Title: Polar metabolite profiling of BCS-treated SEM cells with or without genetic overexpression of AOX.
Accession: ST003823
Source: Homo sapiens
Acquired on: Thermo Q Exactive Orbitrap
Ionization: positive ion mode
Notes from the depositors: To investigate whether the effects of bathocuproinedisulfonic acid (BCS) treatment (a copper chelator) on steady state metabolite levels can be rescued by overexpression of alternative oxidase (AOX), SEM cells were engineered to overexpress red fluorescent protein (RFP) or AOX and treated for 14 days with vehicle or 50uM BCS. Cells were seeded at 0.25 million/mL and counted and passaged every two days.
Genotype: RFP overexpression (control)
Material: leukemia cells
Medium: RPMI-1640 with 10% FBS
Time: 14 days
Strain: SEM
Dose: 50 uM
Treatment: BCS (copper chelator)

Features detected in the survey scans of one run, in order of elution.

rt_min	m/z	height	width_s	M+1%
2.58	384.293	4.7e4	12	-
2.58	328.108	4.4e4	15	-
2.60	169.097	2.1e5	17	-
2.60	172.096	2.0e5	21	-
2.60	198.052	1.2e5	11	-
2.60	169.133	1.0e5	23	-
2.60	160.075	8.0e4	12	-
2.60	256.226	4.7e4	35	-
2.60	254.107	4.7e4	47	-
2.60	368.423	3.9e4	11	-
2.63	222.052	1.1e5	12	-
2.63	430.386	1.0e5	36	-
2.63	123.091	6.5e4	42	-
2.63	233.174	5.8e4	27	-
2.63	261.242	5.3e4	57	-
2.63	150.112	4.2e4	20	-
2.65	210.013	1.2e5	26	-
2.65	173.136	1.1e5	18	-
2.65	206.138	8.6e4	33	-
2.65	213.123	5.4e4	42	-
2.65	297.107	5.1e4	20	-
2.65	234.148	4.0e4	15	-
2.68	187.082	4.5e4	14	-
2.68	291.252	4.4e4	8	-
2.70	269.210	1.0e5	132	-
2.73	332.330	4.7e5	29	29
2.73	208.016	3.7e5	26	-
2.73	360.361	6.3e4	30	-
2.73	110.060	5.6e4	35	-
2.73	201.123	4.9e4	20	-
2.73	370.043	4.6e4	30	-
2.73	308.278	4.4e4	42	-
2.75	170.044	3.1e5	17	-
2.75	127.050	3.0e5	12	-
2.75	234.076	3.0e5	60	-
2.75	125.071	1.7e5	93	-
2.75	313.102	1.4e5	17	-
2.75	229.070	8.6e4	11	-
2.75	95.024	5.9e4	6	-
2.75	438.376	5.9e4	69	-
2.75	258.096	5.5e4	20	-
2.75	116.016	5.2e4	21	-
2.75	219.174	4.2e4	36	-
2.78	89.059	3.7e5	18	-
2.78	188.055	1.6e5	17	-
2.78	194.080	7.1e4	32	-
2.78	203.062	6.0e4	115	-
2.78	299.950	5.2e4	15	-
2.78	214.071	4.9e4	20	-
2.78	191.143	4.2e4	12	-
2.78	210.112	3.9e4	18	-
2.80	165.048	1.1e5	17	-
2.80	228.047	8.4e4	15	-
2.80	242.062	4.1e4	12	-
2.83	124.063	3.2e5	15	-
2.83	202.143	1.3e5	42	-
2.83	402.355	1.0e5	29	-
2.83	115.123	4.7e4	39	-
2.85	268.960	5.3e5	42	-
2.85	130.086	4.1e5	23	-
2.85	568.988	1.7e5	21	-
2.85	184.038	6.3e4	32	-
2.85	243.133	4.1e4	12	-
2.88	241.059	4.9e5	32	-
2.88	366.073	3.8e5	30	17
2.88	100.075	3.0e5	50	-
2.88	131.081	1.1e5	15	-
2.88	257.076	8.7e4	15	-
2.88	202.107	7.2e4	65	-
2.88	206.066	7.0e4	17	-
2.88	514.930	6.8e4	38	-
2.88	433.029	6.0e4	17	-
2.88	347.079	5.4e4	15	-
2.88	169.122	5.3e4	51	-
2.88	171.076	5.1e4	11	-
2.88	155.117	5.0e4	17	-
2.88	95.060	4.6e4	12	-
2.88	384.294	4.5e4	8	-
2.88	261.120	4.4e4	38	-
2.88	213.148	4.1e4	18	-
2.90	298.095	3.0e5	15	-
2.90	523.078	2.3e5	24	29
2.90	243.054	2.0e5	33	-
2.90	543.065	1.8e5	26	32
2.90	432.037	1.7e5	21	-
2.90	410.040	1.5e5	54	-
2.90	213.087	1.2e5	15	-
2.90	299.086	1.1e5	12	-
2.90	157.097	5.9e4	33	-
2.90	272.137	5.5e4	69	-
2.90	300.143	5.4e4	12	-
2.90	136.100	4.9e4	9	-
2.90	368.423	4.6e4	26	-
2.90	163.148	4.5e4	23	-
2.90	285.205	4.2e4	15	-
2.90	165.091	4.1e4	17	-
2.90	87.044	4.1e4	32	-
2.93	296.097	3.3e5	17	-
2.93	197.044	1.4e5	20	-
2.93	284.933	1.3e5	44	-
